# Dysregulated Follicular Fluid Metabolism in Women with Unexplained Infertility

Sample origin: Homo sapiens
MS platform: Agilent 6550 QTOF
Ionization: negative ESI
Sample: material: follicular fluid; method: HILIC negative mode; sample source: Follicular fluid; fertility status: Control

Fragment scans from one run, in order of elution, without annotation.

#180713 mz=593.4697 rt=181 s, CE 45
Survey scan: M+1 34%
Peak	ProductMz	Height
1	139.1099	95
2	141.1249	249
3	143.1047	131
4	155.0976	186
5	171.0950	567
6	201.1107	179
7	243.2109	102
8	273.0666	84
9	274.0873	122
10	277.2128	344
11	277.2488	99
12	279.2264	807
13	280.2312	164
14	281.2424	376
15	295.2196	349
16	297.2382	1000
17	298.2388	88
18	313.2308	323
19	314.2338	126
20	315.2498	817
21	316.2532	150
22	371.3243	128
23	391.3510	120
24	481.3441	104
25	513.4583	129
26	515.4706	96
27	531.4800	121
28	557.4523	314
29	558.4520	184
30	559.4684	330
31	560.4608	97
32	575.4554	553
33	576.4619	271
34	577.4733	567
35	578.4779	137
36	593.4646	358

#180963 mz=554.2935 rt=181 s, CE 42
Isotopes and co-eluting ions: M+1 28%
Peak	ProductMz	Height
1	152.9921	94
2	168.0383	83
3	224.0649	191
4	279.2280	1000
5	280.2312	223
6	281.2436	520
7	282.2476	86
8	283.2593	372
9	495.4500	86
10	539.4362	79

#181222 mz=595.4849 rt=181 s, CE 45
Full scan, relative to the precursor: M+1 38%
Peak	ProductMz	Height
1	101.0571	87
2	108.9859	141
3	111.9833	90
4	137.0110	125
5	139.0904	91
6	141.1251	288
7	143.1048	96
8	153.1254	121
9	155.1013	114
10	155.1358	117
11	172.0335	93
12	261.2175	108
13	263.2314	121
14	279.2267	1000
15	280.2297	413
16	281.2439	246
17	294.9918	90
18	297.2393	917
19	298.2437	281
20	313.2377	436
21	314.2212	109
22	315.2239	98
23	315.2466	806
24	316.2456	324
25	365.7411	104
26	373.3377	171
27	407.3527	101
28	419.3423	95
29	515.4770	112
30	533.4521	107
31	559.4612	262
32	560.4598	212
33	577.4699	573
34	578.4808	308
35	579.4807	121
36	595.4846	493

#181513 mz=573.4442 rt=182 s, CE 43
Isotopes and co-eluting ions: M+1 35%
Peak	ProductMz	Height
1	111.0772	328
2	125.0907	521
3	127.0705	326
4	151.1035	388
5	157.0809	629
6	171.0978	802
7	181.1171	472
8	223.1288	401
9	249.2176	358
10	251.2322	286
11	277.1635	293
12	277.2094	1000
13	279.2274	902
14	293.1852	292
15	293.2094	311
16	295.2194	640
17	296.2316	390
18	297.2398	991
19	315.2384	361
20	320.9680	253
21	389.3322	359
22	403.3074	301
23	403.3464	320
24	405.3552	280
25	411.3572	264
26	427.3444	343
27	511.4406	355
28	512.4371	339
29	537.4164	265
30	539.4438	324
31	555.4304	981
32	556.4369	390
33	557.4504	760
34	558.4521	579
35	559.4548	513
36	573.4473	516

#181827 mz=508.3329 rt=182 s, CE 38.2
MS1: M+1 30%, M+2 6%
Peak	ProductMz	Height
1	168.0392	64
2	224.0638	111
3	283.2588	1000
4	284.2638	299
5	481.2543	41

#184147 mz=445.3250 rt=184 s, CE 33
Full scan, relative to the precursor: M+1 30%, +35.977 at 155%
Peak	ProductMz	Height
1	109.0555	315
2	113.0579	198
3	125.0952	215
4	134.9842	258
5	149.8682	206
6	176.9983	146
7	195.1561	194
8	203.1458	135
9	221.1454	323
10	223.9868	221
11	249.1776	160
12	271.1996	131
13	275.2688	127
14	277.2192	254
15	279.2249	192
16	283.2343	135
17	290.2151	161
18	297.9766	169
19	313.2105	210
20	343.2573	280
21	347.2198	165
22	372.1751	157
23	385.3448	1000
24	386.3466	206
25	401.3372	346
26	402.3336	325
27	403.3578	627
28	404.3572	541
29	405.9795	132
30	425.9976	147
31	427.3161	244
32	428.3148	139
33	429.3277	415
34	430.2988	150
35	431.3396	457
36	445.3264	223

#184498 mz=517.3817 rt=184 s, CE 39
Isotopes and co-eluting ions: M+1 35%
Peak	ProductMz	Height
1	111.0585	371
2	111.0758	336
3	127.0709	301
4	139.1059	474
5	141.1241	325
6	168.0367	586
7	171.0960	544
8	195.1326	561
9	221.1496	316
10	223.1290	876
11	241.2115	701
12	251.2308	516
13	261.1676	344
14	267.1898	471
15	277.2102	764
16	295.2184	690
17	297.2348	718
18	344.2968	306
19	376.2902	393
20	387.3148	289
21	396.2483	326
22	401.2927	618
23	402.3331	379
24	403.3166	504
25	407.3063	305
26	457.3981	380
27	459.3775	666
28	466.3276	449
29	473.3955	707
30	475.4064	572
31	483.3618	317
32	485.3937	425
33	499.3672	905
34	501.3867	1000
35	503.4001	510
36	517.3773	705

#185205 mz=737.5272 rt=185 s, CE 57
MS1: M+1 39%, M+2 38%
Peak	ProductMz	Height
1	168.0386	1000
2	169.0417	81
3	687.5389	45

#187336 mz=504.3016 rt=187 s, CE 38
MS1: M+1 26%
Peak	ProductMz	Height
1	168.0386	93
2	224.0643	208
3	227.1971	41
4	279.2269	1000
5	280.2299	186
6	281.2427	620
7	282.2321	54
8	282.2470	94
9	283.2580	414
10	487.4104	53

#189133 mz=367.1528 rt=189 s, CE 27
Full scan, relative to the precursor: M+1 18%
Peak	ProductMz	Height
1	119.0140	29
2	162.0218	14
3	180.1437	17
4	237.0159	6
5	245.0767	12
6	247.9792	50
7	254.9811	16
8	258.0431	18
9	259.1009	5
10	272.9973	14
11	311.1634	17
12	330.2294	15
13	367.1506	1000

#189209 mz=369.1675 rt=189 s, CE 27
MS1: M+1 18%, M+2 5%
Peak	ProductMz	Height
1	126.9010	7
2	148.9872	8
3	152.9882	16
4	179.1874	12
5	181.9883	6
6	189.0033	5
7	242.9825	11
8	311.1577	17
9	353.1345	14
10	369.1675	1000

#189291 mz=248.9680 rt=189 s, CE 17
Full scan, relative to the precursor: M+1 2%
Peak	ProductMz	Height
1	178.9867	22
2	248.9675	1000

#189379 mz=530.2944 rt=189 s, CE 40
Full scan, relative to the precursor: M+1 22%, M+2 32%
Peak	ProductMz	Height
1	224.0652	126
2	255.2285	1000
3	256.2312	203

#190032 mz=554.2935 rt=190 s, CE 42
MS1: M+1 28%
Peak	ProductMz	Height
1	168.0404	82
2	224.0656	167
3	279.2271	1000
4	280.2307	261
5	281.2426	448
6	282.2475	94
7	283.2574	378
8	495.4472	65
9	539.4198	59
10	539.4406	54

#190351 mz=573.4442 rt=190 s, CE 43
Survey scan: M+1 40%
Peak	ProductMz	Height
1	111.0788	256
2	113.0596	173
3	126.0936	193
4	130.9829	140
5	141.1224	160
6	155.1027	293
7	163.1078	226
8	168.9894	197
9	171.1004	773
10	183.0900	201
11	195.1317	425
12	223.1216	160
13	253.1829	136
14	254.9815	143
15	277.2159	395
16	279.2268	1000
17	293.2076	510
18	295.2213	578
19	297.2394	978
20	298.2421	151
21	315.2309	136
22	339.2694	153
23	385.3345	137
24	398.2013	156
25	399.3555	229
26	400.3181	145
27	403.3517	304
28	511.4413	262
29	512.4480	178
30	513.4647	342
31	537.3287	142
32	555.4308	471
33	556.4354	200
34	557.4487	448
35	558.4480	282
36	573.4456	639

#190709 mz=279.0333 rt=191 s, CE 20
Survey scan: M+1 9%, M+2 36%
Peak	ProductMz	Height
1	108.0416	131
2	110.0211	889
3	111.0167	1000
4	113.0248	90
5	115.0492	79
6	119.0122	119
7	120.0379	110
8	124.0062	144
9	125.0290	197
10	131.9953	52
11	134.9963	50
12	135.0450	49
13	140.0316	207
14	153.0191	53
15	161.0063	159
16	166.9896	176
17	178.1351	98
18	200.0210	86
19	200.0516	236
20	210.9915	92
21	218.9940	70
22	231.0032	161
23	236.0686	80
24	241.9686	108
25	243.0580	550
26	244.0628	42
27	258.9932	68
28	260.9994	150

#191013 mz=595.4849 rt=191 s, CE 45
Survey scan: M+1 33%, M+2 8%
Peak	ProductMz	Height
1	102.9512	91
2	125.0920	106
3	127.1089	85
4	128.1122	87
5	141.1247	122
6	169.1245	118
7	171.0990	147
8	201.1113	113
9	241.2026	101
10	279.2276	783
11	280.2231	154
12	281.2457	301
13	282.2420	173
14	295.2189	82
15	297.2046	185
16	297.2391	1000
17	298.2222	151
18	298.2398	169
19	307.0195	84
20	313.2355	268
21	315.2459	608
22	316.2513	122
23	371.1481	87
24	373.3339	107
25	495.4391	81
26	497.4557	130
27	515.4466	94
28	515.4709	129
29	544.4698	98
30	559.4573	322
31	560.4709	210
32	577.3994	125
33	577.4774	379
34	578.4783	248
35	579.4806	82
36	595.4851	259

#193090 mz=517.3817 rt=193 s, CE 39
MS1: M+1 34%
Peak	ProductMz	Height
1	100.0471	234
2	101.0213	204
3	113.0937	552
4	115.0337	295
5	139.1078	248
6	168.0361	348
7	171.0995	464
8	195.0973	284
9	196.1765	224
10	203.1366	239
11	218.1476	250
12	222.1563	239
13	223.1613	205
14	241.2153	213
15	253.1276	247
16	277.2087	247
17	282.9783	244
18	291.2191	299
19	295.2202	497
20	297.2334	391
21	359.3243	207
22	361.2671	213
23	391.3382	206
24	411.1183	220
25	455.3715	367
26	457.3937	429
27	458.3938	247
28	467.3236	314
29	473.3949	382
30	477.4243	221
31	483.3623	242
32	499.3681	1000
33	500.3494	430
34	501.3858	645
35	502.3947	537
36	517.3799	423

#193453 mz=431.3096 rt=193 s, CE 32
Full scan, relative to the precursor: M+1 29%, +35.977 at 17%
Peak	ProductMz	Height
1	175.0380	40
2	331.2214	1000
3	332.2235	303

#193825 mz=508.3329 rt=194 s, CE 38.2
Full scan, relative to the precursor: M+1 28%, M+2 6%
Peak	ProductMz	Height
1	113.0921	81
2	168.0369	58
3	224.0614	64
4	265.1385	45
5	283.2586	1000
6	284.2607	285
7	295.0536	41
8	473.3567	65

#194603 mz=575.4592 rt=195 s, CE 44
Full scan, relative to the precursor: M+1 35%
Peak	ProductMz	Height
1	152.9914	172
2	155.0732	151
3	171.0959	324
4	175.0352	148
5	195.1322	194
6	207.2081	143
7	224.0624	429
8	234.9993	134
9	237.1320	159
10	277.2112	331
11	278.2162	180
12	279.2278	698
13	281.2454	132
14	283.2578	145
15	295.2193	407
16	297.2157	147
17	297.2377	586
18	298.2387	179
19	299.2564	146
20	303.2245	1000
21	304.2197	224
22	315.2485	134
23	355.0038	140
24	400.3651	138
25	403.3519	155
26	405.3694	151
27	431.3454	146
28	513.4579	218
29	516.4776	158
30	541.4355	145
31	541.4584	168
32	557.4507	416
33	558.4510	145
34	559.4611	411
35	560.4608	251
36	575.4645	310

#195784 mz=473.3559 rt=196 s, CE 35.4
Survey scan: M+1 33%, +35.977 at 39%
Peak	ProductMz	Height
1	119.0142	344
2	121.0602	311
3	123.1133	279
4	128.9963	537
5	195.1366	430
6	224.0025	295
7	235.1975	263
8	251.1926	328
9	253.1169	282
10	268.8423	264
11	288.9826	268
12	289.0418	347
13	300.9667	447
14	303.2237	265
15	353.9842	303
16	375.3199	416
17	401.0977	304
18	411.3571	1000
19	412.3672	266
20	413.3774	318
21	414.3716	366
22	415.3532	481
23	419.3046	483
24	429.2966	266
25	431.3843	824
26	432.3737	271
27	455.3478	727
28	456.9320	330
29	456.9767	288
30	457.2374	287
31	457.3192	259
32	457.3648	981
33	458.3629	824
34	459.3394	297
35	459.3749	372
36	473.3593	387

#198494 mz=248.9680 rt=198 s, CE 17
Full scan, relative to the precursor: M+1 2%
Peak	ProductMz	Height
1	116.9913	26
2	117.1464	97
3	134.0434	13
4	191.0144	7
5	205.1603	6
6	228.9807	13
7	230.9820	11
8	248.9674	1000

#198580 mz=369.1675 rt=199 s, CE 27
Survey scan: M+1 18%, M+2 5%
Peak	ProductMz	Height
1	100.9503	9
2	113.0322	27
3	125.8711	8
4	126.9028	10
5	156.9885	11
6	159.9471	18
7	162.0809	6
8	178.0654	10
9	202.8378	10
10	225.9139	9
11	242.9662	6
12	266.9843	6
13	302.9743	8
14	311.1633	6
15	369.1677	1000

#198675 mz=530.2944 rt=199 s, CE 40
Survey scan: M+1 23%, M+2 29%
Peak	ProductMz	Height
1	224.0652	85
2	255.2280	1000
3	256.2315	135

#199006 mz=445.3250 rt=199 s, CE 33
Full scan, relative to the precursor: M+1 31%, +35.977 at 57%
Peak	ProductMz	Height
1	106.0363	275
2	109.0622	246
3	121.0604	233
4	127.0655	365
5	139.1094	325
6	142.0902	234
7	177.1605	194
8	197.1497	225
9	201.1241	383
10	203.1354	246
11	205.1591	209
12	221.1494	186
13	222.1506	195
14	271.1996	264
15	316.9733	198
16	322.1986	191
17	329.2751	200
18	335.2891	332
19	344.1480	194
20	355.2954	200
21	371.1803	285
22	373.3116	494
23	383.3204	254
24	384.9860	189
25	385.3015	186
26	386.3310	363
27	387.3538	340
28	401.3330	1000
29	402.3357	290
30	403.3175	240
31	403.3504	428
32	405.3687	528
33	427.2713	198
34	427.3174	327
35	429.3290	782
36	430.3289	302

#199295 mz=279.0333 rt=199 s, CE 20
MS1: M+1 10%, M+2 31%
Peak	ProductMz	Height
1	108.0425	195
2	110.0182	1000
3	111.0164	447
4	112.0212	239
5	116.9944	181
6	120.0719	85
7	122.0220	269
8	126.0316	127
9	130.9851	68
10	136.9657	61
11	140.0281	144
12	152.0296	583
13	154.9863	155
14	164.0375	87
15	166.9835	50
16	182.0320	103
17	198.0040	96
18	198.9931	129
19	200.0516	523
20	200.9923	143
21	202.9833	77
22	203.0059	175
23	210.0316	157
24	231.0031	108
25	232.9978	112
26	238.0565	97
27	243.0495	345
28	244.0583	113
29	245.0604	180
30	252.9921	160

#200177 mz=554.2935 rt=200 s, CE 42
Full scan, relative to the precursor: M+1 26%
Peak	ProductMz	Height
1	168.0379	61
2	224.0650	162
3	279.2279	1000
4	280.2314	185
5	281.2430	415
6	282.2451	64
7	283.2583	304
8	495.4485	51

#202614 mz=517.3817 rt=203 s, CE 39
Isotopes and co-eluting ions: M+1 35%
Peak	ProductMz	Height
1	113.0951	337
2	121.0983	312
3	141.1253	346
4	168.0401	463
5	171.0998	773
6	182.1228	214
7	195.1324	283
8	204.8069	247
9	223.1281	413
10	223.1665	268
11	225.2133	222
12	235.9044	444
13	241.2137	405
14	245.1857	221
15	251.2361	471
16	271.2249	231
17	295.2264	250
18	297.2334	217
19	331.2931	238
20	369.2658	250
21	370.9804	247
22	373.2574	241
23	377.2978	278
24	399.2755	244
25	445.3584	282
26	447.3732	616
27	455.3796	274
28	459.3777	232
29	473.3867	218
30	481.3597	474
31	483.3456	215
32	499.3670	419
33	501.3872	841
34	502.3879	320
35	503.4024	296
36	517.3830	1000

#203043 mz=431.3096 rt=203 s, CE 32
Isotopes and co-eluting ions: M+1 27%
Peak	ProductMz	Height
1	125.0934	91
2	164.9755	55
3	187.0932	51
4	267.1791	43
5	294.9789	56
6	331.2224	1000
7	332.1712	44
8	332.2237	208
9	431.3109	45

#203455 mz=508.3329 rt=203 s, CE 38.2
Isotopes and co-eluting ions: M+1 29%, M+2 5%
Peak	ProductMz	Height
1	152.9928	66
2	224.0646	68
3	283.2582	1000
4	284.2623	286

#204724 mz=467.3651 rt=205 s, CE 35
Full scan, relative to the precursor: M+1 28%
Peak	ProductMz	Height
1	111.0053	88
2	125.0938	92
3	126.9591	52
4	169.0800	81
5	187.1278	52
6	215.1599	56
7	244.9897	56
8	263.2314	212
9	264.0172	51
10	269.2469	55
11	279.2228	66
12	280.9945	89
13	281.2410	121
14	284.0025	96
15	290.9841	50
16	295.2144	56
17	297.2374	75
18	308.2263	62
19	317.1621	59
20	331.2200	951
21	332.2245	389
22	351.2707	60
23	352.9825	59
24	377.3641	55
25	380.9935	56
26	405.3694	240
27	406.3232	60
28	406.3723	73
29	423.3796	217
30	424.3822	92
31	431.3105	244
32	432.3139	92
33	449.3551	1000
34	450.3609	385
35	451.3669	65
36	467.3654	353

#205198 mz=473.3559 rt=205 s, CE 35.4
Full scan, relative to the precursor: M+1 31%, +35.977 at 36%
Peak	ProductMz	Height
1	111.0788	740
2	119.0139	323
3	124.9472	328
4	126.0902	273
5	135.0370	314
6	138.9952	408
7	178.9788	339
8	198.0022	342
9	204.9858	321
10	205.1505	722
11	216.0694	328
12	217.1507	353
13	267.0188	312
14	268.0750	300
15	273.9763	348
16	280.9886	307
17	288.0020	278
18	303.0482	316
19	326.9724	286
20	375.2314	383
21	393.3316	280
22	411.3511	823
23	412.3604	300
24	413.3033	315
25	413.3728	724
26	414.3441	633
27	414.3718	320
28	419.2986	406
29	429.3491	282
30	430.3637	341
31	455.3038	274
32	455.3387	612
33	456.3446	300
34	457.3585	1000
35	458.3696	393
36	473.3513	437

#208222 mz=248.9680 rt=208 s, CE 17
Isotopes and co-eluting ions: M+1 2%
Peak	ProductMz	Height
1	219.0428	12
2	225.0595	8
3	248.9684	1000

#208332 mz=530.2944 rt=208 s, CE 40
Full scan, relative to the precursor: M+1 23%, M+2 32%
Peak	ProductMz	Height
1	168.0397	42
2	224.0637	79
3	255.2275	1000
4	256.2312	201

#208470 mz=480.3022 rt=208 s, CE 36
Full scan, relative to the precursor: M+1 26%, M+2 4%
Peak	ProductMz	Height
1	152.9911	51
2	224.0645	126
3	255.2275	1000
4	256.2324	151

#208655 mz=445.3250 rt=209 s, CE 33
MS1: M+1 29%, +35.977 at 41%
Peak	ProductMz	Height
1	107.0440	260
2	139.1094	270
3	163.1069	271
4	178.1629	308
5	191.1396	292
6	194.9804	273
7	197.8111	243
8	205.1553	305
9	222.1518	543
10	223.1711	405
11	241.1461	436
12	245.2239	258
13	257.2156	220
14	278.2171	324
15	279.2260	214
16	283.1942	250
17	287.2664	207
18	291.2600	223
19	304.2615	198
20	340.9991	260
21	344.9887	277
22	358.3012	217
23	375.2989	201
24	383.3208	341
25	385.3435	468
26	387.3252	321
27	401.2713	198
28	401.3372	1000
29	402.3379	299
30	403.3533	854
31	405.3598	350
32	410.3055	320
33	427.3023	603
34	429.3146	300
35	437.9818	210
36	445.3256	418

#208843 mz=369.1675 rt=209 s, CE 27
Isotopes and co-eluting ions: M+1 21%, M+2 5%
Peak	ProductMz	Height
1	109.0283	12
2	109.0622	32
3	109.0731	8
4	116.9907	67
5	122.9995	13
6	130.9891	35
7	131.0006	10
8	137.1213	24
9	160.8336	27
10	171.0993	41
11	176.9983	8
12	202.0353	16
13	226.9199	18
14	235.0053	14
15	262.9963	14
16	266.9786	15
17	267.0753	9
18	282.1629	26
19	282.9941	11
20	285.9833	11
21	290.0045	14
22	300.9452	7
23	304.9542	21
24	308.9966	30
25	313.1565	16
26	326.9410	15
27	332.9941	11
28	340.9644	16
29	350.9679	9
30	351.9691	24
31	367.0207	10
32	369.1664	1000

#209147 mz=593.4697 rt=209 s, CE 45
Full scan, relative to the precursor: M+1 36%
Peak	ProductMz	Height
1	109.1492	75
2	141.1221	133
3	143.1049	97
4	155.1035	212
5	171.0986	394
6	181.1186	81
7	183.0990	72
8	201.1022	119
9	207.2062	72
10	261.2162	82
11	277.2126	312
12	279.2262	643
13	280.2287	82
14	281.2365	132
15	295.2243	271
16	297.2360	999
17	298.2390	137
18	311.2177	76
19	313.2362	221
20	315.2477	1000
21	316.2505	272
22	345.2794	78
23	371.3238	125
24	391.3402	105
25	401.2867	71
26	445.9715	104
27	531.4714	92
28	557.4442	93
29	559.3657	85
30	559.4620	157
31	560.4645	82
32	575.4584	441
33	576.4610	198
34	577.4742	374
35	578.4759	102
36	593.4677	125

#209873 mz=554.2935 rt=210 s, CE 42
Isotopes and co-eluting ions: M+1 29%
Peak	ProductMz	Height
1	152.9914	92
2	168.0388	102
3	224.0645	210
4	242.0751	40
5	279.2270	1000
6	280.2306	313
7	281.2417	451
8	282.2474	85
9	283.2587	423
10	539.4336	77
